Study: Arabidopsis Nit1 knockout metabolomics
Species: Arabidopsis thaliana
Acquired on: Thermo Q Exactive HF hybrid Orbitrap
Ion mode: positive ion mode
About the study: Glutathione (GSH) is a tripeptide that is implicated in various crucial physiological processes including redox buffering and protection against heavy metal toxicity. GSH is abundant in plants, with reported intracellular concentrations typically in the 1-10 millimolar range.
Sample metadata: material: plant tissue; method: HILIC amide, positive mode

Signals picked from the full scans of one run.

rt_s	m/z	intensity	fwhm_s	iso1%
220	341.818	1.3e6	6	-
220	325.844	9.6e5	15	-
220	60.064	6.3e5	9	-
220	442.770	5.9e5	5	-
220	426.796	5.6e5	11	-
221	756.555	3.8e6	7	46
221	778.539	3.6e6	8	47
221	758.570	3.1e6	13	48
221	84.045	2.2e6	2	-
221	171.138	2.2e6	7	10
221	500.155	1.7e6	4	28
221	274.092	1.2e6	8	16
221	155.143	9.6e5	19	12
221	373.129	8.8e5	3	25
221	141.913	8.6e5	11	-
221	343.118	8.3e5	3	21
221	116.071	7.9e5	10	-
221	209.154	7.8e5	7	14
221	499.148	7.6e5	2	-
221	228.087	7.3e5	6	11
221	111.092	6.9e5	7	-
221	224.893	6.7e5	17	-
221	362.064	6.6e5	5	20
221	342.176	6.5e5	6	20
221	242.865	6.4e5	5	-
221	109.101	6.2e5	8	-
221	184.061	3.1e6	2	8
221	470.145	2.4e6	3	25
221	324.111	2.1e6	2	-
221	202.126	1.3e6	63	14
221	134.081	8.0e5	2	-
221	103.058	6.4e5	2	-
222	328.143	3.9e6	1	-
222	211.133	2.3e6	1	-
222	781.443	9.7e5	2	48
222	229.144	9.4e5	1	-
222	135.117	6.1e5	2	-
222	114.055	5.9e5	4	-
222	783.458	5.5e5	1	-
222	573.489	4.1e6	2	38
222	762.528	3.9e6	2	37
222	834.540	3.5e6	2	47
222	575.504	1.8e6	2	39
222	743.487	1.6e6	2	-
222	764.543	1.3e6	2	-
222	368.228	1.1e6	8	17
222	856.524	9.7e5	2	-
222	61.040	9.5e5	34	-
223	333.191	5.7e5	7	-
223	160.079	6.6e5	108	-
224	188.165	1.6e6	9	-
224	88.076	3.7e6	6	-
224	61.040	1.2e6	5	-
225	154.050	1.5e6	15	-
225	116.071	6.9e5	3	-
226	88.076	3.8e6	5	-
228	138.055	3.8e6	4	-
228	124.039	1.1e6	2	-
228	233.059	9.3e5	8	-
228	199.097	9.2e5	14	-
228	338.064	5.7e5	8	20
230	84.045	1.8e6	8	-
230	361.150	9.1e5	13	18
230	88.076	3.8e6	5	-
231	92.037	1.2e6	2	-
232	230.103	1.1e6	7	-
234	282.155	1.4e6	9	12
234	389.158	1.2e6	10	16
234	303.084	1.0e6	8	10
234	85.065	7.7e5	9	4
234	106.050	5.8e5	20	-
236	130.159	1.6e6	15	-
238	170.118	4.7e6	20	-
238	118.065	1.9e6	15	-
239	88.076	3.8e6	8	-
239	84.045	1.6e6	7	-
243	162.055	1.7e6	7	-
243	425.158	1.3e6	8	-
243	116.071	9.0e5	47	8
243	312.166	7.3e5	13	13
243	381.044	7.1e5	5	-
244	104.107	1.1e6	2	-
244	118.065	2.1e6	6	-
244	163.133	2.1e6	21	-
246	84.045	1.4e6	11	-
246	188.128	3.2e6	56	-
246	61.040	1.5e6	40	-
246	188.165	1.5e6	7	12
246	406.208	9.9e5	20	-
247	135.102	8.9e5	8	-
248	427.137	9.4e5	9	-
248	720.555	8.5e5	10	43
248	156.102	6.6e5	56	-
248	319.137	5.9e5	10	-
249	144.982	3.2e6	13	-
249	92.037	1.3e6	3	-
249	335.110	1.1e6	8	11
249	142.123	7.5e5	50	-
249	225.087	6.6e5	6	14
249	274.075	6.4e5	10	-
249	106.050	6.0e5	7	-
250	114.092	5.9e5	126	-
250	214.102	5.8e5	9	-
250	104.107	1.4e6	6	-
252	327.012	3.1e6	7	10
252	411.106	1.8e6	6	22
252	118.065	1.7e6	4	-
252	291.048	1.1e6	4	9
252	270.119	1.1e6	7	11
252	409.184	8.2e5	5	-
252	311.038	7.5e5	7	10
252	395.132	7.4e5	5	-
252	275.074	6.4e5	2	-
252	226.084	5.8e5	5	-
253	214.101	5.6e5	4	-
254	184.064	2.0e6	6	7
254	222.020	6.8e5	5	-
254	88.076	3.6e6	3	-
254	401.121	1.6e6	5	22
254	385.147	1.1e6	5	19
254	437.107	6.0e5	4	16
254	365.121	5.6e5	7	-
255	144.982	4.1e6	4	-
255	230.991	3.8e6	3	7
255	318.155	2.5e6	13	15
255	118.065	1.9e6	4	-
255	339.085	1.7e6	3	16
255	380.192	1.6e6	11	20
255	381.095	1.3e6	11	22
255	147.077	1.0e6	9	7
255	257.042	8.6e5	4	12
255	115.076	7.4e5	7	-
255	104.107	1.8e6	7	-
256	210.061	3.8e6	5	8
256	118.065	1.6e6	3	-
256	214.101	5.7e5	5	-
257	236.113	1.4e6	7	9
257	301.140	9.8e5	5	15
257	146.081	6.0e5	94	-
257	856.525	5.7e5	3	47
257	782.570	5.1e6	3	47
257	84.045	1.3e6	4	-
257	284.063	1.2e6	6	8
257	160.076	1.1e6	9	-
257	163.076	1.0e6	8	11
257	92.037	1.0e6	2	-
257	351.102	6.6e5	4	25
257	828.539	5.7e5	5	44
257	299.090	5.6e5	3	17
258	360.166	2.6e6	8	15
258	191.103	8.7e5	4	-
258	243.123	8.0e5	3	16
258	225.112	7.2e5	4	14
258	350.094	6.8e5	4	-
258	131.049	5.7e5	3	-
258	834.541	1.4e6	4	48
259	130.159	2.4e6	25	-
259	760.581	6.2e5	6	33
261	291.174	5.2e6	7	13
261	778.539	5.0e6	3	46
261	758.570	4.1e6	4	43
261	268.140	3.1e6	6	11
261	390.176	2.5e6	7	20
261	404.229	1.7e6	7	23
261	193.086	1.6e6	8	-
261	800.508	1.3e6	5	43
261	380.104	9.2e5	3	-
261	798.493	9.0e5	7	-
261	381.112	6.6e5	3	16
261	89.060	5.8e5	7	-
262	136.062	3.4e6	2	-
262	273.095	6.2e5	5	-
264	88.076	3.8e6	7	-
264	291.236	2.5e6	12	17
264	289.069	1.2e6	6	10
264	503.322	1.2e6	6	30
264	543.315	6.5e5	7	34
264	321.145	6.5e5	6	19
264	558.191	6.1e5	6	33
265	104.107	2.3e6	3	-
265	144.982	3.6e6	9	-
265	84.045	1.4e6	3	-
265	106.050	6.6e5	48	-
265	92.037	9.8e5	7	-
265	329.073	6.3e5	7	12
266	170.118	4.8e6	18	-
266	399.151	4.3e6	4	17
266	194.154	1.4e6	222	-
266	559.289	9.4e5	10	28
266	122.097	7.6e5	82	-
267	130.159	2.8e6	7	-
267	156.113	1.6e6	42	-
267	84.045	1.4e6	3	-
267	257.114	8.9e5	6	12
267	153.091	5.5e5	8	-
268	144.066	1.9e6	2	-
269	540.245	4.0e6	5	28
269	219.102	1.2e6	7	16
269	323.259	6.2e5	8	19
270	144.066	3.7e6	3	6
270	61.040	1.3e6	3	-
271	163.133	2.3e6	14	-
271	126.055	1.5e6	4	6
271	74.097	6.9e5	17	-
271	214.101	6.9e5	10	-
271	214.102	6.2e5	7	-
272	61.040	1.3e6	2	-
272	88.076	3.7e6	7	-
273	144.982	3.5e6	6	-
273	166.073	1.0e6	6	9
274	130.159	3.3e6	25	-
274	214.085	1.1e6	3	-
275	61.040	1.4e6	4	-
275	674.440	1.1e6	5	39
276	296.134	2.6e6	5	11
276	317.064	2.5e6	5	12
276	167.093	7.4e5	10	8
276	150.078	5.9e5	6	-
276	371.218	1.4e6	5	23
277	162.055	1.2e6	10	9
277	672.424	9.2e5	5	37
277	61.040	1.3e6	16	-
277	284.171	1.0e6	7	10
277	267.144	9.9e5	7	13
277	409.174	8.4e5	5	19
277	650.440	6.9e5	5	40
278	88.076	3.6e6	3	-
278	124.039	7.4e5	2	-
279	146.064	5.0e6	3	-
279	144.982	3.7e6	5	-
279	422.088	3.1e6	4	20
279	289.126	2.8e6	3	13
279	305.100	2.7e6	5	-
279	146.980	1.7e6	58	-
279	543.315	1.0e6	4	28
279	559.289	9.3e5	5	27
279	233.059	9.0e5	4	-
279	558.191	8.8e5	3	24
279	318.301	8.2e5	12	23
279	425.121	7.6e5	4	20
279	226.084	7.2e5	4	-
279	716.523	6.0e5	2	38
279	210.110	5.9e5	3	15
279	308.132	5.9e5	5	-
279	118.086	5.8e5	45	-
279	217.068	5.7e5	2	-
279	316.285	5.6e5	8	22
279	341.064	1.9e6	4	16
279	319.079	1.7e6	4	11
279	148.061	1.1e6	7	6
279	325.090	1.1e6	4	-
279	298.150	1.1e6	6	11
279	320.134	9.0e5	8	14
279	303.106	8.3e5	3	-
280	88.076	3.7e6	2	-
280	210.061	1.9e6	4	6
280	215.016	8.9e5	2	-
281	275.053	1.1e6	4	10
281	259.079	9.1e5	4	-
281	254.124	8.5e5	8	-
282	540.245	3.4e6	4	31
282	561.174	1.5e6	6	26
282	219.102	1.0e6	8	-
282	526.263	6.8e5	4	24
282	295.085	6.4e5	2	-
282	124.087	9.5e5	19	-
282	304.206	8.3e5	5	11
282	155.041	7.5e5	4	-
282	114.066	6.9e5	5	-
282	115.553	5.8e5	2	-
282	118.648	5.5e5	5	-
283	118.082	5.0e6	5	6
283	116.079	1.1e6	4	-
283	88.076	3.6e6	4	-
283	234.160	1.2e6	3	-
284	408.052	2.5e6	5	17
284	163.133	2.3e6	23	-
284	392.078	1.2e6	5	-
284	77.039	7.1e5	18	-
284	158.027	5.3e6	19	7
285	136.062	2.7e6	2	-
286	672.424	1.0e6	3	33
286	650.440	6.1e5	3	47
286	142.086	2.6e6	9	10
286	130.065	1.0e6	3	8
286	137.046	7.8e5	4	-
286	67.025	6.9e5	4	-
286	385.136	5.9e5	4	-
287	88.076	3.6e6	2	-
287	267.098	2.7e6	5	-
287	118.065	2.0e6	20	-
287	103.058	8.1e5	3	-
287	116.071	7.5e5	17	-
287	269.102	7.4e5	4	-
287	224.092	6.4e5	4	-
287	323.259	5.4e5	4	26
287	400.107	1.5e6	5	24
287	84.045	1.3e6	6	-
287	436.123	1.1e6	6	19
287	92.037	1.0e6	3	-
287	200.092	6.5e5	3	-
287	170.100	5.8e5	4	-
288	417.133	4.4e6	5	44
288	138.128	3.0e6	5	9
288	105.111	2.4e6	2	-
288	218.103	2.4e6	4	9
288	478.124	2.0e6	4	24
288	342.228	1.3e6	4	16
288	420.150	6.0e5	6	-
288	343.296	1.8e6	3	22
288	86.097	1.3e6	2	-
288	74.097	6.3e5	5	-
288	495.150	5.5e5	4	24
289	155.070	3.6e6	6	10
289	105.110	2.6e6	12	-
289	300.166	1.4e6	5	12
289	210.076	6.1e5	4	-
290	372.202	4.0e6	4	18
290	370.096	2.9e6	8	16
290	146.060	2.3e6	6	9
290	86.097	1.8e6	3	7
290	373.090	1.3e6	8	13
290	95.049	9.9e5	5	-
290	208.043	8.9e5	9	-
290	173.081	6.6e5	6	-
290	350.145	6.4e5	7	17
290	357.116	6.1e5	8	18
290	702.471	6.0e5	4	44
290	171.065	5.5e5	6	-
290	77.039	5.7e5	14	-
291	404.192	4.8e6	4	21
291	291.029	2.6e6	8	9
291	388.126	1.5e6	9	10
291	284.171	7.5e5	5	8
291	267.144	6.0e5	6	-
292	214.080	5.6e5	3	-
292	408.052	4.5e6	3	18
292	425.121	3.2e6	3	18
292	409.148	1.1e6	3	-
292	558.191	9.1e5	3	-
293	354.176	7.8e5	5	-
294	305.100	1.3e6	4	11
294	289.126	1.0e6	4	-
294	375.106	7.0e5	4	-
295	570.219	3.1e6	6	-
295	720.555	2.0e6	8	40
295	591.148	1.9e6	4	25
295	355.118	1.9e6	4	23
295	676.456	1.3e6	3	37
295	481.111	1.2e6	3	28
295	575.175	1.1e6	4	26
295	460.182	1.1e6	4	23
295	219.066	8.3e5	3	-
295	343.118	8.2e5	4	19
295	137.060	7.4e5	4	-
295	326.124	6.7e5	5	17
295	458.239	5.6e5	4	23
295	371.145	3.8e6	8	17
295	376.101	2.4e6	4	20
295	192.066	2.3e6	8	12
295	130.159	1.8e6	21	-
295	343.296	1.2e6	2	19
295	319.137	8.1e5	5	-
296	674.440	1.4e6	2	34
297	100.112	1.8e6	3	6
297	214.080	7.6e5	3	-
297	214.102	5.8e5	5	-
298	433.114	4.3e6	5	-
298	470.145	2.4e6	3	24
298	505.182	1.2e6	3	27
298	526.112	5.4e5	3	26
298	130.065	4.1e6	4	9
298	259.123	7.7e5	2	19
299	153.128	1.7e6	5	13
299	289.134	6.4e5	2	-
299	676.455	6.1e5	2	44
299	103.131	5.6e5	63	-
299	160.076	3.8e6	4	16
299	177.066	2.3e6	8	10
299	500.156	7.2e5	2	-
300	86.097	1.8e6	4	-
300	217.089	5.5e5	7	-
301	102.821	6.6e5	4	-
301	105.418	6.5e5	3	-
301	138.128	4.1e6	3	11
301	478.124	4.1e6	3	15
301	438.234	3.9e6	8	23
301	570.219	3.7e6	6	27
301	218.103	3.6e6	3	8
301	314.181	1.9e6	5	18
301	302.124	1.8e6	6	-
301	436.123	9.8e5	5	-
301	108.132	9.3e5	5	-
301	495.150	9.0e5	3	-
301	481.135	8.6e5	4	-
301	129.102	7.5e5	6	-
301	420.149	7.5e5	4	-
301	339.119	7.4e5	5	-
301	170.100	6.5e5	3	-
301	674.439	6.1e5	2	-
